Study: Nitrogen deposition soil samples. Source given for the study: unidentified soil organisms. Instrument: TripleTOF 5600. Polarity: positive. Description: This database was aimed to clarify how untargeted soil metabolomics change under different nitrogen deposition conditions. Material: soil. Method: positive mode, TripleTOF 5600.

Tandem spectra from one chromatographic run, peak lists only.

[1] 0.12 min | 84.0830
VS (>70%) | 42.039
M (10-30%) | 41.043; 41.049
W (<10%) | 43.060; 68.054

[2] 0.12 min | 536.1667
VS (>70%) | 281.054
S (30-70%) | 415.045; 503.110
M (10-30%) | 147.068; 299.065; 519.118; 519.141; 536.166
W (<10%) | 221.081; 265.017

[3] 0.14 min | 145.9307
VS (>70%) | 72.941
S (30-70%) | 55.940; 100.939
M (10-30%) | 71.935; 117.070
W (<10%) | 68.990; 77.042; 84.965

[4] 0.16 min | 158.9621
VS (>70%) | 72.943
S (30-70%) | 55.940; 71.935; 117.941
M (10-30%) | 58.962; 89.946
W (<10%) | 56.949; 76.935; 100.963; 128.961

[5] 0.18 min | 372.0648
VS (>70%) | 268.014
S (30-70%) | 73.053; 251.980; 267.014; 356.090
M (10-30%) | 46.071; 98.991; 250.009; 250.983; 282.078

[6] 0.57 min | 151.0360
VS (>70%) | 68.984
S (30-70%) | 110.010
M (10-30%) | 66.022
W (<10%) | 82.013; 86.994

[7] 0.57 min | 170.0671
VS (>70%) | 68.984
M (10-30%) | 66.020; 86.993; 110.009
W (<10%) | 83.015; 85.037; 111.011

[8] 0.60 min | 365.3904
VS (>70%) | 214.917
S (30-70%) | 140.918
M (10-30%) | 84.960; 96.928; 170.931; 344.880
W (<10%) | 198.938

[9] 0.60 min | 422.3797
VS (>70%) | 214.918
S (30-70%) | 344.875
M (10-30%) | 84.961; 140.917; 170.928
W (<10%) | 158.928; 186.923; 198.942

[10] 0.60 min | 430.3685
VS (>70%) | 214.917
S (30-70%) | 344.876
M (10-30%) | 140.918; 170.929
W (<10%) | 84.963; 210.899

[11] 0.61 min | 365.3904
VS (>70%) | 214.917
S (30-70%) | 140.916
M (10-30%) | 84.960; 170.924
W (<10%) | 96.928; 186.918; 344.871

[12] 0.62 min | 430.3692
VS (>70%) | 214.918
M (10-30%) | 84.961; 140.919; 170.929; 344.877
W (<10%) | 158.928; 186.923; 362.876

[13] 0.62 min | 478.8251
VS (>70%) | 214.919
S (30-70%) | 218.910
M (10-30%) | 84.965; 144.913; 170.921; 170.932; 182.924; 280.892; 433.063
W (<10%) | 174.921

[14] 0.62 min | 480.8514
VS (>70%) | 214.916; 350.894
S (30-70%) | 282.902; 412.860
M (10-30%) | 84.956; 90.977; 212.993; 236.906; 344.879
W (<10%) | 282.913

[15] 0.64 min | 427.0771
VS (>70%) | 182.998; 243.019; 261.030
S (30-70%) | 98.976; 158.997; 201.008; 381.072; 427.077
M (10-30%) | 170.997; 321.051

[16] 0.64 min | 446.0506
VS (>70%) | 400.043
S (30-70%) | 153.960; 183.970; 189.971; 198.976; 204.974; 219.983; 225.979; 228.987; 270.993

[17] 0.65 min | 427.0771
VS (>70%) | 182.998; 243.019; 261.029; 427.078
S (30-70%) | 98.976; 158.998; 201.008; 381.073
M (10-30%) | 170.998; 321.051

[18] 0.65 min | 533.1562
VS (>70%) | 362.098
S (30-70%) | 281.072
M (10-30%) | 182.034; 191.039; 261.028; 272.066; 381.069
W (<10%) | 200.044; 219.018; 243.017

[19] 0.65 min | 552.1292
VS (>70%) | 381.071; 552.130
S (30-70%) | 180.002; 240.023; 270.035; 291.039
M (10-30%) | 149.990; 201.008; 210.012; 231.016

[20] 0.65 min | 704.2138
VS (>70%) | 362.098
S (30-70%) | 533.156
M (10-30%) | 272.065; 281.072; 533.661
W (<10%) | 182.034; 191.039; 381.071; 441.095

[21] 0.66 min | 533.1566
VS (>70%) | 362.097
S (30-70%) | 281.071; 381.072
M (10-30%) | 158.997; 182.035; 191.039; 219.019; 243.019; 261.030; 272.066

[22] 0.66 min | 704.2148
VS (>70%) | 362.098
S (30-70%) | 533.156
M (10-30%) | 272.065; 281.072; 533.658
W (<10%) | 182.034; 191.039; 200.044; 381.068; 441.092

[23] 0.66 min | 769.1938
VS (>70%) | 723.191
S (30-70%) | 381.072; 427.079
M (10-30%) | 261.030; 365.106; 441.092
W (<10%) | 243.017; 321.054; 603.142; 769.187

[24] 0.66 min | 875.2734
VS (>70%) | 362.098; 533.157
M (10-30%) | 281.070; 533.653; 704.215
W (<10%) | 704.713

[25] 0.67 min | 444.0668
VS (>70%) | 444.067
S (30-70%) | 98.976; 158.997; 182.996; 243.019; 261.027
M (10-30%) | 170.997; 201.007; 282.014; 381.072

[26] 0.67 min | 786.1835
VS (>70%) | 444.067
S (30-70%) | 786.184
M (10-30%) | 723.187
W (<10%) | 261.029; 282.014; 321.052; 381.072

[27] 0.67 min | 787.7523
VS (>70%) | 444.071
S (30-70%) | 381.075; 445.070; 446.072
M (10-30%) | 243.013; 261.031; 282.012; 321.057; 725.189; 786.169

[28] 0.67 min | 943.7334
VS (>70%) | 602.114; 786.189
S (30-70%) | 444.073; 723.167; 723.197; 759.161
M (10-30%) | 444.052; 552.136; 759.130; 760.179

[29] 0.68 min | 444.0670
VS (>70%) | 444.065
S (30-70%) | 98.976; 158.996; 182.998; 243.017; 261.028; 282.013; 381.070
M (10-30%) | 170.996; 201.007

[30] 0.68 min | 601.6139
VS (>70%) | 381.070; 444.070; 552.123
S (30-70%) | 243.016; 261.029; 444.041; 552.623
M (10-30%) | 182.998; 201.007; 441.082

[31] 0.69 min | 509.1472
VS (>70%) | 509.143
S (30-70%) | 291.066; 403.123
M (10-30%) | 98.976; 110.014; 159.003; 243.015; 417.056
W (<10%) | 170.998; 182.996

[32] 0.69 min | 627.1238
VS (>70%) | 627.118
S (30-70%) | 282.029; 564.112
M (10-30%) | 205.048; 285.005
W (<10%) | 285.042; 285.101; 444.064; 505.054; 564.136

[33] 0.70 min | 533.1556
VS (>70%) | 362.094
S (30-70%) | 281.072
M (10-30%) | 182.033; 191.038; 261.029; 272.067; 381.075
W (<10%) | 219.016; 231.024; 243.014

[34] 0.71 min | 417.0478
VS (>70%) | 243.018; 261.028
S (30-70%) | 98.976; 158.997; 182.997; 201.012; 381.074
M (10-30%) | 124.993; 170.997; 321.047

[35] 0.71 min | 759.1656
VS (>70%) | 723.183
S (30-70%) | 381.070; 417.046; 441.092; 759.164
M (10-30%) | 261.028; 321.051; 365.110
W (<10%) | 243.020; 501.110

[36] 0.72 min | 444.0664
VS (>70%) | 444.068
S (30-70%) | 98.976; 158.998; 182.998; 243.018; 261.030
M (10-30%) | 170.997; 201.008; 282.015; 381.073

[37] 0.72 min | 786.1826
VS (>70%) | 444.066
S (30-70%) | 786.178
M (10-30%) | 381.067; 723.193
W (<10%) | 85.030; 127.040; 145.051; 261.030; 282.011; 321.051

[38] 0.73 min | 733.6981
VS (>70%) | 365.107
M (10-30%) | 203.063; 261.042; 365.139; 417.052; 723.202
W (<10%) | 441.098

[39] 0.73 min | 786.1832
VS (>70%) | 444.066
M (10-30%) | 381.070; 723.203; 786.173
W (<10%) | 243.020; 261.031; 282.009; 321.050; 441.075; 441.100

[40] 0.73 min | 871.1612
VS (>70%) | 365.104; 466.043
S (30-70%) | 444.059; 529.038; 529.060
M (10-30%) | 201.008; 261.029; 797.118; 808.143; 808.183

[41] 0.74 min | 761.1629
VS (>70%) | 381.068; 723.187
S (30-70%) | 419.054; 441.095; 761.173
M (10-30%) | 243.019; 261.021; 365.111; 725.197
W (<10%) | 381.093

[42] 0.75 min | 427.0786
VS (>70%) | 243.019; 261.030; 381.072; 427.073
S (30-70%) | 98.976; 140.984; 158.997; 170.998; 182.997; 321.054

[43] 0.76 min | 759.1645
VS (>70%) | 381.064; 417.042; 723.174
S (30-70%) | 261.026; 365.104; 441.088; 723.199; 759.163
M (10-30%) | 201.007; 321.049

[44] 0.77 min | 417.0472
VS (>70%) | 243.019; 261.025; 381.070
S (30-70%) | 98.976; 143.004; 170.995; 182.998
M (10-30%) | 85.032; 158.993; 201.008

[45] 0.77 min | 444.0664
VS (>70%) | 444.065
S (30-70%) | 98.976; 158.996; 182.997; 243.018; 261.028
M (10-30%) | 170.996; 201.007; 282.015; 381.070

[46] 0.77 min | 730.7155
VS (>70%) | 360.151
S (30-70%) | 145.049; 163.057; 163.068; 289.087; 325.110; 441.095; 723.180
M (10-30%) | 85.028; 381.068

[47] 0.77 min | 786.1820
VS (>70%) | 444.068
S (30-70%) | 786.172
M (10-30%) | 261.026; 723.183
W (<10%) | 321.048; 381.069

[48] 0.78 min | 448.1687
VS (>70%) | 106.050
S (30-70%) | 60.049; 205.000; 247.012; 325.049
M (10-30%) | 145.049
W (<10%) | 102.969

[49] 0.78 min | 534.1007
VS (>70%) | 444.077
S (30-70%) | 243.019
M (10-30%) | 158.998; 170.997; 261.029; 272.064; 381.078; 444.050
W (<10%) | 219.016; 381.052

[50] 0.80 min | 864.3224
VS (>70%) | 325.115; 522.206
M (10-30%) | 145.048; 163.062; 204.087; 343.119; 360.159; 505.150
W (<10%) | 127.039; 487.164

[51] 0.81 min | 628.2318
VS (>70%) | 360.147
S (30-70%) | 145.050; 163.062; 325.117
M (10-30%) | 85.027; 127.038; 286.126
W (<10%) | 286.097; 444.083; 552.159

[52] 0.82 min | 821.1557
VS (>70%) | 479.036
M (10-30%) | 316.999; 365.105; 821.148
W (<10%) | 163.058; 316.982

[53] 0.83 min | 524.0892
VS (>70%) | 444.068
M (10-30%) | 243.022; 261.027; 282.006; 321.056; 381.074
W (<10%) | 158.995; 170.999; 182.077; 182.995

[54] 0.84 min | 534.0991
VS (>70%) | 444.067
M (10-30%) | 243.022; 261.031; 381.074
W (<10%) | 159.001; 170.995; 182.994; 201.011; 282.018; 321.050

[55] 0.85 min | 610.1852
VS (>70%) | 355.073
S (30-70%) | 281.050
M (10-30%) | 73.049; 147.062; 221.078; 221.089; 266.998; 400.982
W (<10%) | 400.998

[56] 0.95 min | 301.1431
VS (>70%) | 283.047
S (30-70%) | 94.998
M (10-30%) | 121.040; 127.010; 211.012; 264.907
W (<10%) | 89.061

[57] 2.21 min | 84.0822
VS (>70%) | 42.038
M (10-30%) | 41.042; 43.057

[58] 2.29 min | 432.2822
VS (>70%) | 415.256
S (30-70%) | 89.062; 133.088; 177.111; 432.288
M (10-30%) | 45.036; 415.277
W (<10%) | 87.042; 265.180

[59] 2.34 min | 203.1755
VS (>70%) | 101.950
S (30-70%) | 84.961
M (10-30%) | 46.068; 71.952; 96.042; 139.051
W (<10%) | 46.074; 56.964; 111.003; 171.026

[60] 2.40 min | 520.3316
VS (>70%) | 503.315; 520.329
S (30-70%) | 177.119
M (10-30%) | 89.063; 133.088; 147.067; 281.059; 282.047; 327.975; 503.285

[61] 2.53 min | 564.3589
VS (>70%) | 547.327
S (30-70%) | 89.060; 133.086; 564.352
M (10-30%) | 177.111; 265.162
W (<10%) | 45.036; 46.071; 221.140

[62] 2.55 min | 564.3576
VS (>70%) | 547.328; 564.352
S (30-70%) | 89.061; 133.083
M (10-30%) | 177.112; 547.354
W (<10%) | 175.109; 265.166; 327.196; 547.295

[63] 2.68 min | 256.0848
VS (>70%) | 210.083
S (30-70%) | 132.997; 152.041
M (10-30%) | 84.961; 135.013; 137.026; 155.034; 165.902; 169.069; 208.062

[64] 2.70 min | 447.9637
VS (>70%) | 132.102
S (30-70%) | 447.965
M (10-30%) | 236.914; 368.007
W (<10%) | 147.058

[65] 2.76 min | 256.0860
VS (>70%) | 210.084
S (30-70%) | 140.917; 208.068
M (10-30%) | 96.960; 133.002; 135.011; 137.028; 152.039; 175.045; 214.915

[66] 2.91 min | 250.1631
VS (>70%) | 46.068
S (30-70%) | 46.073; 233.166
M (10-30%) | 80.053; 84.961; 98.981; 128.022; 189.997; 191.011
W (<10%) | 95.088

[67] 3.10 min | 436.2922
VS (>70%) | 436.293
M (10-30%) | 87.045; 350.253
W (<10%) | 43.021; 149.023; 168.069; 182.049; 196.056; 400.162; 401.148

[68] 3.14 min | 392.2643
VS (>70%) | 392.265
S (30-70%) | 87.045
M (10-30%) | 306.225
W (<10%) | 43.021; 149.024; 150.025

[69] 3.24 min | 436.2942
VS (>70%) | 436.291
M (10-30%) | 87.045; 350.260
W (<10%) | 58.069; 137.059; 149.022; 167.036; 178.050; 220.062

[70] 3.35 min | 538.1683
VS (>70%) | 283.050
S (30-70%) | 281.053
M (10-30%) | 147.065; 265.025; 282.053; 328.966; 505.123; 538.165
W (<10%) | 143.032; 201.096

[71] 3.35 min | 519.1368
VS (>70%) | 281.053
S (30-70%) | 147.066; 326.963
M (10-30%) | 73.048
W (<10%) | 265.022

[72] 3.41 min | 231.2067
VS (>70%) | 46.068
M (10-30%) | 72.941; 81.073; 84.962; 186.147
W (<10%) | 55.056; 67.058; 71.051; 115.054; 133.099

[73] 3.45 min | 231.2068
VS (>70%) | 46.068
S (30-70%) | 169.121
M (10-30%) | 81.072; 84.960
W (<10%) | 55.936; 67.054; 79.057; 144.065; 186.143; 186.159

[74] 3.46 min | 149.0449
VS (>70%) | 133.014
S (30-70%) | 65.040; 75.027; 115.004
M (10-30%) | 45.020; 73.048; 93.036; 121.030; 149.045
W (<10%) | 46.997

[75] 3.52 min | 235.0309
VS (>70%) | 173.033; 217.018
M (10-30%) | 154.982
W (<10%) | 57.934; 77.041; 99.013; 172.991; 173.004; 235.034

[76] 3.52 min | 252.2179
VS (>70%) | 46.069
S (30-70%) | 189.973
M (10-30%) | 114.953; 115.949; 206.004
W (<10%) | 98.974; 170.961; 172.996

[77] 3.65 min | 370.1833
VS (>70%) | 80.051
M (10-30%) | 173.082; 236.088; 266.997
W (<10%) | 87.047; 107.088; 150.088; 236.095; 280.125; 355.091

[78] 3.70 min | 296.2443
VS (>70%) | 46.069
M (10-30%) | 45.039; 251.185
W (<10%) | 89.066; 121.034; 133.087; 145.120; 149.022; 296.244

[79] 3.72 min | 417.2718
VS (>70%) | 220.131
W (<10%) | 147.043; 161.062; 167.071; 179.063

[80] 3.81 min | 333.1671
VS (>70%) | 211.057
S (30-70%) | 84.961; 126.976
M (10-30%) | 98.985

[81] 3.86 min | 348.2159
VS (>70%) | 348.217
M (10-30%) | 98.984; 330.203
W (<10%) | 107.062; 181.081; 254.107

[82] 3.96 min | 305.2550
VS (>70%) | 288.239
S (30-70%) | 106.065
M (10-30%) | 113.961; 216.074; 260.258
W (<10%) | 148.108; 155.004; 162.125; 200.168; 288.261

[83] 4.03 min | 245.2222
VS (>70%) | 72.939; 113.964
S (30-70%) | 46.069
M (10-30%) | 116.965; 128.951; 155.003; 185.945
W (<10%) | 87.046; 96.963; 102.950

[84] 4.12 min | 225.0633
VS (>70%) | 179.061; 191.002; 207.033
S (30-70%) | 207.055
M (10-30%) | 152.049; 153.044; 164.986
W (<10%) | 133.015; 192.984; 209.022

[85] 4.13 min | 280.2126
VS (>70%) | 149.025; 150.027
S (30-70%) | 46.068
M (10-30%) | 121.029; 122.034
W (<10%) | 57.073; 80.050; 84.963; 93.038; 196.057

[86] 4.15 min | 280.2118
VS (>70%) | 149.024; 150.028
M (10-30%) | 46.068; 121.029
W (<10%) | 57.074; 80.049; 81.049; 93.037; 122.032; 196.060

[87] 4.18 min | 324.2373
VS (>70%) | 46.068
S (30-70%) | 149.022; 324.235
M (10-30%) | 289.183
W (<10%) | 57.072; 79.055; 131.085; 147.077

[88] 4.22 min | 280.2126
VS (>70%) | 150.029
S (30-70%) | 149.025
M (10-30%) | 46.069
W (<10%) | 57.072; 65.038; 94.038; 121.030; 122.030; 130.982

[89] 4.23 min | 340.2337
VS (>70%) | 73.031; 89.061; 295.215
S (30-70%) | 101.096; 133.088; 145.122; 189.150
M (10-30%) | 45.035; 57.072; 239.148

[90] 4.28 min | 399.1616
VS (>70%) | 399.156
S (30-70%) | 213.075; 295.116
M (10-30%) | 137.060; 209.081
W (<10%) | 122.038; 195.059; 221.055; 299.115; 307.102

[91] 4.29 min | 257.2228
VS (>70%) | 46.068
M (10-30%) | 67.060; 107.086
W (<10%) | 81.068

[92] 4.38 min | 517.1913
VS (>70%) | 177.055
S (30-70%) | 145.025; 291.109; 301.141; 323.133
M (10-30%) | 239.088; 263.111
W (<10%) | 145.039; 259.085; 294.217

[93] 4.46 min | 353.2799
VS (>70%) | 231.178
S (30-70%) | 69.070; 74.095; 84.960; 121.067
M (10-30%) | 95.050

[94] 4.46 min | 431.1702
VS (>70%) | 307.100
M (10-30%) | 137.055; 163.074; 193.084; 215.072; 321.123
W (<10%) | 103.055; 149.075; 175.075; 235.073

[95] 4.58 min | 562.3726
VS (>70%) | 562.365
S (30-70%) | 110.071; 449.277; 463.295
M (10-30%) | 209.140; 425.306
W (<10%) | 86.103; 164.121; 236.163; 318.202

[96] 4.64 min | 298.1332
VS (>70%) | 252.126
M (10-30%) | 250.109; 298.133
W (<10%) | 196.100; 222.117; 232.104; 234.115; 250.122; 270.137; 282.060

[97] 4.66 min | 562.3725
VS (>70%) | 562.366
M (10-30%) | 110.071; 251.155; 350.215; 449.282
W (<10%) | 236.161; 237.139; 332.210; 534.366; 534.390

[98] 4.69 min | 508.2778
VS (>70%) | 508.283
S (30-70%) | 377.179
M (10-30%) | 46.068; 259.124; 291.139
W (<10%) | 85.065

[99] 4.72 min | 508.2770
VS (>70%) | 508.273
S (30-70%) | 69.037; 291.144; 463.227
M (10-30%) | 46.068; 155.070; 229.123; 345.155; 377.181
W (<10%) | 259.117

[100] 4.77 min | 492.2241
VS (>70%) | 323.092
S (30-70%) | 231.063; 355.120
M (10-30%) | 162.071; 201.053; 231.073; 337.113
W (<10%) | 217.063; 307.186; 439.285
